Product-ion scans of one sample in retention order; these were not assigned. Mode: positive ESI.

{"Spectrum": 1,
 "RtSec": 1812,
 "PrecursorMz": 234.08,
 "peakList": [[65.8910,5],[80.0191,6],[112.0742,10],[128.9541,58],[129.1450,5],[132.8501,6],[144.9933,92],[172.0727,6],[179.1074,6],[184.0555,7],[205.1231,7],[234.0772,100]]}

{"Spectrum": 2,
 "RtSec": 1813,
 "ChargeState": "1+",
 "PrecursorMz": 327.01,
 "peakList": [[98.9850,100],[128.9546,2],[174.9930,49],[175.9965,3],[251.0009,15]]}

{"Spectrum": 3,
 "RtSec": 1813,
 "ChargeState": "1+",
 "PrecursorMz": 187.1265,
 "peakList": [[55.0552,2],[83.0866,14],[88.0225,100],[105.0488,3],[121.0092,2],[130.9390,6],[142.0681,3],[163.0187,32],[164.0217,7],[181.0297,34],[182.0329,3],[187.1270,95]]}

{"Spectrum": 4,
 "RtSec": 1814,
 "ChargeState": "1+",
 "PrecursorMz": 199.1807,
 "peakList": [[69.0710,13],[72.0454,2],[74.0975,100],[75.1005,2],[83.0866,3],[100.0765,30],[111.1176,15],[116.9723,2],[117.1035,5],[154.1346,2],[157.9753,3],[175.9858,14],[199.1814,68]]}

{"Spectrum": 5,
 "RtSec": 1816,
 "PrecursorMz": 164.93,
 "peakList": [[56.9462,3],[62.9829,8],[106.0372,5],[119.0194,21],[124.0246,4],[137.0299,5],[142.0356,81],[143.0375,5],[160.0464,8],[164.9308,100]]}

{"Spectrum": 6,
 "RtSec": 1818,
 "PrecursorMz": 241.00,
 "peakList": [[58.0382,5],[213.9933,100],[223.9778,44],[232.0037,79]]}

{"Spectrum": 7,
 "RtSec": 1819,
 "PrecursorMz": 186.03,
 "peakList": [[83.0866,5],[88.0225,32],[105.0491,1],[121.0085,2],[128.9540,1],[130.9388,2],[139.0187,6],[145.0080,2],[163.0188,91],[164.0222,1],[181.0294,100],[182.0331,2]]}

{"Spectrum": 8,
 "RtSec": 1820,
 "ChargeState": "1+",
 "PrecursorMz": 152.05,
 "peakList": [[58.0663,15],[59.0741,17],[68.9563,1],[150.0679,1],[152.0479,100]]}

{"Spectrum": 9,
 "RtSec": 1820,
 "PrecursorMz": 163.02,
 "peakList": [[54.0760,5],[56.0408,5],[94.8669,6],[105.0344,69],[121.0084,7],[136.9502,8],[163.0187,100]]}

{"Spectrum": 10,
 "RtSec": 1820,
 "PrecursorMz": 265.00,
 "peakList": [[196.9683,2],[223.9776,36],[241.9884,100],[256.0041,30]]}

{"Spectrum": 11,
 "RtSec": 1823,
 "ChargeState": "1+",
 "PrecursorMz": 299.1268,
 "peakList": [[57.0711,6],[76.0048,4],[83.8689,4],[130.9392,55],[153.0135,5],[187.0022,100],[243.0652,21]]}

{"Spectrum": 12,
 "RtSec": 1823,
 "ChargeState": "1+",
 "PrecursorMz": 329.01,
 "peakList": [[98.9850,100],[122.8867,2],[174.9932,34],[176.9898,16],[252.9984,9]]}

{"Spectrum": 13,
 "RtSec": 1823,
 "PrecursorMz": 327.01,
 "peakList": [[55.0702,2],[98.9850,100],[103.1146,2],[158.9703,2],[174.9930,65],[251.0007,24],[268.8904,3]]}

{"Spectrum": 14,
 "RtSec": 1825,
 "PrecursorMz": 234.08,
 "peakList": [[70.0586,4],[81.8770,4],[88.0231,6],[112.0741,8],[128.9544,43],[144.9936,73],[149.0608,7],[174.8517,6],[205.1236,9],[234.0771,100]]}

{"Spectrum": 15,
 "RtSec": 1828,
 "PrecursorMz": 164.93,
 "peakList": [[62.9828,16],[119.0196,26],[124.0247,5],[137.0300,7],[142.0354,82],[143.0363,4],[160.0461,22],[164.9308,100]]}

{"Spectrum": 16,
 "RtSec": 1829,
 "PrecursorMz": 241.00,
 "peakList": [[66.8911,7],[136.1635,6],[213.9933,100],[223.9778,61],[232.0042,78]]}

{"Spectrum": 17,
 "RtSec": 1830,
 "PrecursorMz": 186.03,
 "peakList": [[83.0864,2],[88.0226,27],[105.0490,2],[115.1460,1],[121.0084,1],[128.9540,2],[130.9391,4],[139.0189,4],[142.0686,1],[163.0188,99],[164.0222,2],[181.0294,100],[182.0329,2]]}

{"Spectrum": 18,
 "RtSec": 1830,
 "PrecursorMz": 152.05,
 "peakList": [[58.0663,12],[59.0741,18],[67.0492,1],[89.0602,1],[152.0479,100]]}

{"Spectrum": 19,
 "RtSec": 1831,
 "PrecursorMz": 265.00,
 "peakList": [[196.9662,2],[212.8763,1],[223.9777,37],[241.9883,100],[246.8788,1],[256.0042,34],[256.0315,1]]}

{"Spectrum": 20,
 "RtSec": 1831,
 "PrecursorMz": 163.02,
 "peakList": [[104.8782,5],[105.0344,52],[121.0090,6],[136.9510,6],[139.0191,19],[163.0189,100]]}

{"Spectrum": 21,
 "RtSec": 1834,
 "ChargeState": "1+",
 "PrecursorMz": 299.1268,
 "peakList": [[57.0711,6],[97.9668,3],[130.9392,43],[138.8733,3],[153.0138,4],[163.1337,4],[187.0018,100],[243.0645,14]]}

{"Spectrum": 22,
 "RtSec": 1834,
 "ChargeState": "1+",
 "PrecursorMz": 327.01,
 "peakList": [[58.9313,2],[65.0609,2],[85.9149,2],[98.9851,100],[154.1664,2],[174.9931,47],[193.7847,2],[197.9119,2],[251.0009,22]]}

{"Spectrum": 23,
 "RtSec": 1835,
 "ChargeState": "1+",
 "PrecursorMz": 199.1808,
 "peakList": [[69.0710,12],[72.0455,3],[74.0975,100],[95.0613,3],[100.0767,31],[102.9925,2],[111.1176,16],[116.9730,2],[154.1346,2],[157.9759,3],[172.2220,2],[175.9857,16],[199.1816,74]]}

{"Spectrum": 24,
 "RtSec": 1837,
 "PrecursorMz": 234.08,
 "peakList": [[76.0922,3],[78.8876,3],[84.9511,4],[88.0222,4],[92.0158,3],[107.9940,4],[112.0742,22],[127.1382,4],[128.9540,40],[144.9937,61],[149.0605,4],[154.8548,4],[191.8322,4],[205.1234,6],[212.8730,4],[214.9078,4],[234.0773,100]]}

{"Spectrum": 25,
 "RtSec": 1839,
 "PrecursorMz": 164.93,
 "peakList": [[62.9827,11],[98.8576,4],[103.8603,4],[119.0199,22],[137.0297,5],[141.0317,5],[142.0354,78],[143.0372,5],[160.0466,8],[164.9308,100]]}

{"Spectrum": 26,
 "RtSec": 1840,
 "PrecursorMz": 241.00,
 "peakList": [[65.9156,6],[128.0596,7],[129.1006,6],[213.9935,100],[223.9778,63],[232.0033,61]]}

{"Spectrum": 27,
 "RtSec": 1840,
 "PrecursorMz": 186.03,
 "peakList": [[83.0866,4],[88.0225,26],[121.0089,2],[128.9545,3],[130.9389,4],[139.0190,5],[142.0687,1],[163.0187,100],[164.0215,1],[181.0293,97],[182.0332,2]]}

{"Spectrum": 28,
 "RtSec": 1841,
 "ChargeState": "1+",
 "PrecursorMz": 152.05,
 "peakList": [[52.0556,1],[58.0663,15],[59.0741,21],[116.8395,1],[152.0479,100]]}

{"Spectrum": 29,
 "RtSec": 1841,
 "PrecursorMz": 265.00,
 "peakList": [[223.9777,40],[237.9939,1],[241.9884,100],[256.0039,35]]}

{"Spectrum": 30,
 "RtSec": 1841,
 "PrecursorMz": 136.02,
 "peakList": [[51.1720,3],[62.9832,4],[77.6619,3],[91.8069,3],[95.6063,3],[136.0223,100]]}

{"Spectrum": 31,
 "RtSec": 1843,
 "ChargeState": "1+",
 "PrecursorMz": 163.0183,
 "peakList": [[65.0639,5],[65.9732,4],[73.0168,5],[105.0342,73],[136.9509,9],[139.0189,11],[163.0187,100]]}

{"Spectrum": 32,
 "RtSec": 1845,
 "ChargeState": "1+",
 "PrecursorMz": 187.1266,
 "peakList": [[55.0555,1],[83.0865,15],[88.0225,99],[97.0010,1],[97.8783,1],[105.0489,6],[128.9536,2],[130.9387,3],[133.0746,1],[142.0691,6],[145.0090,1],[163.0189,37],[164.0226,6],[181.0295,32],[182.0331,3],[187.1272,100]]}

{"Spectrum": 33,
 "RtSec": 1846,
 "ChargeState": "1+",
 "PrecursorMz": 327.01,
 "peakList": [[50.9875,2],[77.0073,2],[98.9850,100],[154.9990,3],[174.9930,49],[244.9340,3],[251.0014,19],[259.8868,2],[285.7575,2]]}

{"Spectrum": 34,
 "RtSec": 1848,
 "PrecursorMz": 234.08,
 "peakList": [[112.0742,18],[128.9539,38],[144.9936,62],[145.9982,4],[149.0605,5],[179.1077,8],[205.1229,9],[234.0774,100]]}

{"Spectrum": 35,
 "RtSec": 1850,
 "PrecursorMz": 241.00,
 "peakList": [[104.1371,6],[212.8802,9],[213.9933,100],[223.9781,52],[232.0032,53]]}

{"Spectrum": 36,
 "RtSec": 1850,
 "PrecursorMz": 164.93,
 "peakList": [[62.9828,11],[103.1144,4],[118.9172,4],[119.0197,25],[124.0243,5],[142.0356,74],[160.0466,11],[164.9309,100]]}

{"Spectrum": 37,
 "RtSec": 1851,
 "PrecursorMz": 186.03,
 "peakList": [[83.0865,4],[88.0225,23],[105.0489,1],[121.0084,5],[130.9391,1],[139.0187,2],[142.0693,2],[145.0088,2],[163.0189,100],[164.0225,2],[180.8427,1],[181.0295,95],[182.0326,2]]}

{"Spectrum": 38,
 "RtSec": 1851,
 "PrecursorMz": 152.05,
 "peakList": [[58.0662,12],[59.0741,17],[109.0655,1],[116.9018,1],[147.0624,1],[152.0479,100]]}

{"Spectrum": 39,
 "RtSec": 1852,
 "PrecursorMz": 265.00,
 "peakList": [[170.9395,1],[181.0074,1],[212.8801,1],[214.9802,1],[223.9778,41],[237.9924,1],[241.9885,100],[246.8798,1],[256.0041,28]]}

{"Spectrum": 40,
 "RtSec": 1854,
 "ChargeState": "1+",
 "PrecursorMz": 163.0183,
 "peakList": [[55.9974,3],[61.0889,4],[63.8944,4],[78.0864,4],[98.1367,4],[105.0343,65],[118.8794,4],[144.1204,6],[146.9258,5],[163.0188,100]]}

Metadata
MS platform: Q Exactive
Preparation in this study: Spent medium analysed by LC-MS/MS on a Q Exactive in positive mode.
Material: spent medium
Run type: medium control
Method: Q Exactive, positive mode, LC-MS/MS
Treatment: no bacteria (control)
Title: Avena isolates exudates uptake
